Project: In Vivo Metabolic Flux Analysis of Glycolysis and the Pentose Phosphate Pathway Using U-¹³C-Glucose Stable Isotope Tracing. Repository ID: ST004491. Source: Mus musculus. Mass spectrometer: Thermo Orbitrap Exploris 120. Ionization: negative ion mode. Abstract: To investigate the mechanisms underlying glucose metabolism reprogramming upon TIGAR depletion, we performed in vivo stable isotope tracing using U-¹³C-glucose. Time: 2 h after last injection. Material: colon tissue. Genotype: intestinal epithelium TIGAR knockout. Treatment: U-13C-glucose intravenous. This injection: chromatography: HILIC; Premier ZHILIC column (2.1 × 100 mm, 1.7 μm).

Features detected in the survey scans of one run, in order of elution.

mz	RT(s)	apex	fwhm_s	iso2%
142.9986	218	2.7e5	3	-
116.9725	218	4.8e5	4	-
156.9908	219	5.2e5	1	-
142.9986	219	4.5e5	1	-
221.0529	219	4.1e5	1	-
167.0132	219	3.7e5	2	-
215.0328	219	3.2e5	1	32
124.0074	219	2.3e5	2	-
185.0220	219	2.1e6	2	1
129.0194	219	6.1e5	4	-
132.9464	219	3.5e5	6	-
110.9853	219	2.8e5	2	-
141.0170	220	1.7e6	3	-
92.0345	220	9.6e5	1	-
396.2180	220	3.2e5	2	-
208.1190	220	1.5e6	1	-
204.1241	220	4.3e5	1	-
441.2031	220	4.0e5	7	-
85.0043	220	3.1e5	3	-
119.0170	220	2.6e5	1	-
74.0239	220	2.4e5	2	-
221.0307	220	2.3e5	1	-
71.0139	220	2.2e5	2	-
158.9889	220	1.2e6	1	-
157.9942	220	6.8e5	1	-
158.9948	221	3.2e5	2	-
333.9507	221	7.8e5	11	-
82.7619	221	2.8e5	1	-
728.8789	221	2.5e5	8	-
396.9794	222	6.8e5	8	-
884.7632	222	4.6e5	8	-
332.9529	222	4.6e5	10	-
528.9068	222	4.5e5	9	-
338.9291	222	2.9e5	6	-
588.8340	222	5.2e5	11	-
430.9298	222	3.5e5	9	-
604.8654	222	2.6e5	9	-
847.8299	222	2.3e5	3	-
747.8544	222	1.0e6	4	-
454.9176	222	9.3e5	4	-
552.8944	222	8.5e5	4	-
356.9410	222	7.1e5	4	-
82.7619	222	5.1e5	3	-
408.9113	222	4.3e5	8	-
982.7404	222	3.6e5	7	-
531.9024	222	3.4e5	7	-
1041.7844	222	2.8e5	3	-
93.6484	222	2.5e5	4	-
496.9540	222	2.4e5	8	-
71.8755	223	8.6e5	2	-
532.9249	223	4.0e5	9	-
72.0975	223	3.4e5	2	-
139.9755	223	2.2e5	2	-
650.8716	223	1.4e6	4	11
1038.7833	223	1.0e6	3	77
201.0710	223	5.1e5	4	20
142.9752	223	4.4e5	5	-
786.7862	223	4.1e5	9	-
168.9894	223	3.4e5	10	-
398.9771	223	3.0e5	4	-
436.9061	223	2.5e5	4	-
748.8490	223	1.2e6	3	15
846.8260	223	1.0e6	3	-
944.8036	223	5.4e5	4	21
688.8089	223	5.0e5	9	-
506.8883	223	2.9e5	10	-
1042.7803	223	2.4e5	4	-
202.0788	223	1.9e6	4	-
431.9275	223	1.1e6	9	-
203.0866	223	8.9e5	5	-
943.8081	223	3.6e5	4	-
328.9005	223	2.6e5	5	-
980.7413	224	4.1e5	7	-
310.9344	224	3.9e5	10	-
529.9045	224	1.2e6	8	-
686.8110	224	7.6e5	10	-
299.0025	224	7.1e5	10	26
784.7881	224	6.8e5	9	-
112.0517	224	6.2e5	14	-
494.9566	224	5.9e5	9	-
882.7649	224	5.6e5	8	-
630.9019	225	3.9e5	8	-
208.1190	226	5.1e5	2	-
223.0823	226	3.1e5	3	-
157.9942	226	1.5e6	2	-
434.9480	226	5.8e5	9	-
336.9710	227	7.9e5	9	18
112.0517	227	5.5e5	2	-
238.9939	227	4.5e5	10	-
88.0404	228	6.0e5	3	-
119.0170	229	4.0e5	6	-
221.0307	229	3.7e5	4	25
208.1190	230	2.0e6	5	-
168.9894	230	3.5e5	6	-
236.9768	230	3.3e5	18	-
164.0928	230	2.2e5	5	-
204.1241	230	5.2e5	8	-
173.0567	231	3.5e5	1	-
211.0823	231	3.0e5	2	-
236.9713	231	1.4e6	18	-
102.0561	231	2.5e5	4	-
87.0087	232	3.0e5	1	-
396.2180	232	3.3e5	11	-
201.1245	232	4.1e5	4	-
134.0472	232	3.1e5	10	-
87.0087	232	3.8e5	1	-
242.0435	233	1.2e6	7	-
191.0197	233	2.9e5	3	-
173.0568	233	1.2e6	3	10
158.9391	233	3.4e5	4	-
203.0231	234	5.8e5	19	-
98.9491	234	2.6e5	10	-
235.9789	234	2.2e5	18	-
166.0292	235	1.0e6	2	-
191.0197	235	4.3e5	1	-
217.0030	235	9.4e5	17	-
124.0074	235	2.9e5	3	-
141.0170	235	1.7e6	3	-
283.0685	235	2.2e5	3	-
191.0197	236	5.0e5	1	-
108.0294	236	4.5e5	5	-
154.9474	236	3.3e5	7	-
191.9838	236	5.3e5	16	-
168.9894	236	3.6e5	3	-
137.0357	236	2.4e5	8	-
129.0194	236	1.4e6	6	-
261.0286	236	2.4e5	3	-
350.1093	236	1.8e6	5	8
300.0395	236	9.8e5	4	5
142.9986	236	8.5e5	4	-
173.0091	236	5.8e5	3	-
75.0088	236	2.7e5	3	-
87.0087	237	8.3e5	6	-
147.0299	237	4.3e5	2	-
179.0561	237	9.4e5	2	-
105.0193	237	2.0e6	5	5
130.0510	237	3.9e5	1	-
190.9860	237	2.5e5	17	-
277.9843	237	2.2e5	3	-
220.1191	238	4.4e5	3	-
108.0294	238	4.3e5	4	-
156.9909	238	1.5e6	2	-
146.0823	238	1.4e6	3	-
179.0561	238	1.0e6	2	2
103.0037	238	8.9e5	6	-
191.0197	238	5.7e5	2	-
147.0299	238	5.3e5	1	-
163.0248	238	4.3e5	4	-
137.0356	238	2.4e5	2	-
182.0571	238	4.5e5	3	-
238.9688	238	2.2e5	17	-
130.0510	239	8.4e5	2	-
183.0663	239	8.3e5	4	11
149.0455	239	3.2e5	3	-
166.0133	239	2.2e5	3	-
116.9286	239	1.6e6	5	-
126.0032	239	4.4e5	1	-
226.9964	239	3.6e5	4	-
182.0320	239	2.2e5	2	-
158.9391	239	5.3e5	6	-
221.9844	239	3.3e5	2	-
79.9573	240	8.8e5	1	-
71.0138	240	8.7e5	3	-
194.9059	240	6.0e5	2	-
168.9894	240	3.7e5	8	-
335.0495	240	2.0e6	2	-
116.9286	240	1.6e6	2	-
271.0040	240	1.6e6	2	-
300.9673	240	2.9e5	4	-
592.9269	241	7.4e5	1	-
158.9391	241	5.8e5	2	-
593.9247	241	4.8e5	1	-
594.9225	241	4.1e5	1	27
574.9635	241	3.7e5	1	-
96.0203	241	2.2e5	4	-
248.9358	241	1.6e6	2	-
226.9289	241	1.2e6	1	-
126.0116	241	7.3e5	1	-
168.0181	241	7.1e5	3	-
396.0060	241	6.3e5	3	22
341.9161	241	2.8e5	2	-
364.9628	241	2.7e5	4	-
824.9923	241	2.2e5	1	-
71.0139	241	1.5e6	5	-
115.0037	241	1.5e6	4	-
537.0074	241	8.6e5	2	-
411.9925	241	4.4e5	4	-
267.9461	241	4.2e5	1	-
912.0512	241	3.9e5	2	42
266.0191	241	3.2e5	4	-
165.0054	241	2.5e5	2	-
432.9500	241	2.2e5	2	-
134.8947	241	2.0e6	2	-
136.8917	241	6.6e5	2	-
787.0367	241	6.0e5	2	30
154.9442	241	6.0e5	2	-
662.0217	241	3.4e5	2	-
243.9317	241	3.1e5	2	-
227.9291	241	2.8e5	3	-
135.8948	241	2.5e5	2	-
245.9396	241	2.2e5	3	-
226.9289	242	2.1e6	2	-
430.9541	242	1.6e6	3	-
205.9220	242	1.1e6	1	-
223.9327	242	6.3e5	3	-
365.9606	242	3.3e5	3	-
874.0951	242	2.2e6	2	42
999.1097	242	6.4e5	2	54
209.0302	242	3.9e5	3	-
429.9564	242	9.1e5	3	-
554.9709	242	2.6e5	2	-
624.0659	242	2.1e6	2	20
201.0710	242	5.3e5	4	-
431.9513	242	4.9e5	3	-
270.0290	242	2.3e5	5	-
125.0045	243	1.2e6	4	-
755.1353	243	9.4e5	2	32
880.1500	243	6.1e5	2	32
268.0939	243	4.0e5	3	-
203.0822	243	3.4e5	3	-
630.1207	243	1.5e6	2	17
112.0517	243	1.2e6	2	-
203.0866	243	1.1e6	4	-
229.9874	243	7.9e5	3	-
80.9652	243	3.3e5	4	-
119.9761	243	3.1e5	3	-
81.9531	243	5.5e5	4	-
72.9931	243	5.3e5	2	-
106.9808	243	5.1e5	4	-
202.0788	244	2.1e6	5	-
505.1062	244	1.6e6	2	15
191.0197	244	1.6e6	3	-
380.0914	244	8.2e5	2	-
111.0088	244	4.8e5	3	-
886.2047	244	4.5e5	2	-
761.1901	244	3.2e5	1	-
112.0517	244	2.2e6	1	-
636.1756	244	5.8e5	2	-
892.2599	244	2.4e5	2	-
511.1610	244	4.7e5	2	-
185.0125	244	3.7e5	2	-
163.0612	244	3.3e5	2	-
436.0112	244	3.1e5	3	-
134.0472	244	3.1e5	10	-
437.0089	244	2.8e5	4	-
306.0766	244	2.3e5	3	-
898.3145	244	2.2e5	1	-
101.0244	244	5.2e5	4	-
773.3000	244	2.8e5	2	-
209.0303	245	8.3e5	2	-
648.2852	245	5.3e5	2	-
287.9943	245	5.1e5	4	-
517.2158	245	4.0e5	2	-
402.0609	245	2.3e5	3	-
654.3399	245	2.2e5	1	-
779.3548	245	7.5e5	2	-
133.0142	245	6.4e5	5	-
386.1462	245	4.6e5	2	-
211.0394	245	4.5e5	3	-
261.1317	245	3.7e5	2	-
392.2010	245	3.1e5	1	-
255.0769	245	2.8e5	3	-
204.9790	245	2.6e5	3	-
129.0194	245	1.3e6	4	-
147.0299	245	1.1e6	2	-
443.0637	245	5.3e5	2	-
75.0088	245	4.6e5	4	-
163.0248	245	3.6e5	8	-
135.0299	245	1.7e6	4	-
209.0303	245	9.4e5	2	-
414.1705	245	5.4e5	2	15
408.1157	245	4.9e5	2	15
449.1185	245	4.7e5	2	-
212.0527	245	3.1e5	4	-
299.0876	246	1.9e6	2	8
293.0328	246	1.5e6	3	10
136.0333	246	4.3e5	4	-
318.0492	246	4.2e5	2	-
317.0514	246	3.0e5	2	-
462.0581	246	2.5e5	2	-
257.0658	246	2.3e5	2	-
147.0299	246	9.0e5	2	-
139.0433	246	4.5e5	5	-
364.0919	246	4.1e5	2	-
189.0881	246	3.1e5	2	-
452.1388	246	2.6e5	2	-
276.0275	246	2.6e5	2	-
113.0550	246	2.4e5	4	-
468.1124	246	2.3e5	1	-
283.1136	246	2.1e6	2	-
72.9931	246	8.8e5	3	-
446.0841	246	2.8e5	2	-
98.9491	246	2.5e5	4	-
271.0040	246	2.0e6	3	11
191.0197	246	8.8e5	1	-
165.0405	246	7.5e5	2	-
183.0663	246	6.3e5	2	-
466.1236	246	6.1e5	3	-
158.9391	246	5.8e5	4	-
142.9986	246	4.4e5	2	-
116.9286	247	2.1e6	3	-
129.0194	247	1.5e6	2	-
194.9059	247	6.3e5	1	-
173.0092	247	5.4e5	2	-
441.2031	247	4.7e5	7	-
99.0087	247	4.4e5	3	-
71.0139	247	3.9e5	1	-
226.9965	247	3.5e5	2	-
265.1479	247	2.9e5	9	-
117.9287	247	2.3e5	4	-
259.0129	247	2.3e5	2	-
270.0289	247	2.2e5	1	-
154.9474	247	4.6e5	1	-
307.0671	247	4.2e5	1	-
208.9850	247	3.9e5	1	-
172.9579	247	3.3e5	1	-
149.0455	247	3.3e5	2	-
85.0295	247	3.0e5	4	-
239.0773	247	3.0e5	1	-
196.9943	247	2.3e5	1	-
91.0504	247	1.7e6	1	-
241.0918	247	1.4e6	1	-
208.1190	247	1.4e6	1	-
235.0369	247	1.1e6	1	-
265.0475	247	1.0e6	1	-
271.1023	247	1.0e6	1	-
229.0805	247	9.4e5	1	-
200.0537	247	8.2e5	1	-
119.0170	247	7.1e5	1	-
221.0306	247	4.6e5	1	-
204.1241	247	4.5e5	1	-
236.0209	247	3.7e5	1	-
244.1018	247	3.6e5	1	-
396.2179	247	3.1e5	2	-
85.0043	247	2.9e5	4	-
215.0397	247	2.2e5	1	-
212.0653	248	2.0e6	2	-
206.0104	248	1.7e6	2	-
252.0466	248	7.5e5	1	-
173.0536	248	5.8e5	1	-
168.9894	248	4.2e5	4	-
334.0498	248	1.7e6	2	-
416.0529	248	1.7e6	1	-
498.0558	248	1.4e6	2	-
580.0589	248	1.4e6	1	-
662.0621	248	1.0e6	1	-
458.0744	248	1.0e6	2	-
540.0777	248	9.5e5	1	-
744.0651	248	9.5e5	1	-
376.0714	248	7.7e5	2	-
704.0837	248	7.3e5	3	-
403.0000	248	7.1e5	10	-
370.0166	248	6.1e5	4	-
534.0227	248	5.9e5	2	-
786.0867	248	5.5e5	2	-
698.0281	248	5.0e5	3	-
294.0683	248	3.7e5	2	-
826.0679	248	3.6e5	1	-
288.0134	248	3.6e5	2	-
337.0597	248	3.0e5	1	-
320.9970	248	2.7e5	1	-
908.0709	248	2.5e5	1	-
567.0063	248	1.6e6	8	-
622.0805	248	7.7e5	2	-
452.0198	248	6.5e5	3	-
780.0320	248	5.1e5	1	-
616.0256	248	5.0e5	3	-
649.0093	248	1.8e6	8	-
611.0409	248	6.4e5	8	-
562.9880	248	6.0e5	8	-
345.0154	248	3.6e5	3	-
809.9959	248	2.9e5	1	-
726.9939	248	2.4e5	1	-
644.9910	249	4.9e5	5	-
856.0780	249	4.1e5	1	-
449.0320	249	4.1e5	3	-
236.9769	249	3.4e5	4	-
365.0315	249	1.9e6	9	-
932.0266	249	8.3e5	5	-
158.9391	249	6.1e5	5	-
800.0495	249	5.7e5	3	-
891.0250	249	5.5e5	5	-
285.0262	249	4.9e5	3	-
410.9873	249	4.9e5	2	-
96.7571	249	4.2e5	5	-
124.0016	249	4.0e5	5	-
201.0710	249	2.2e6	4	-
1002.0488	249	2.1e6	4	-
485.0032	249	9.7e5	9	-
70.4491	249	8.3e5	2	-
373.0105	249	7.8e5	6	-
116.9285	249	4.7e5	3	-
117.2579	249	3.2e5	2	-
259.0911	249	3.1e5	3	-
82.0035	249	2.5e5	2	-
97.6723	250	7.1e5	3	-
634.0563	250	3.8e5	2	-
444.9846	250	3.4e5	6	-
88.5607	250	1.5e6	5	-
920.0458	250	1.0e6	3	-
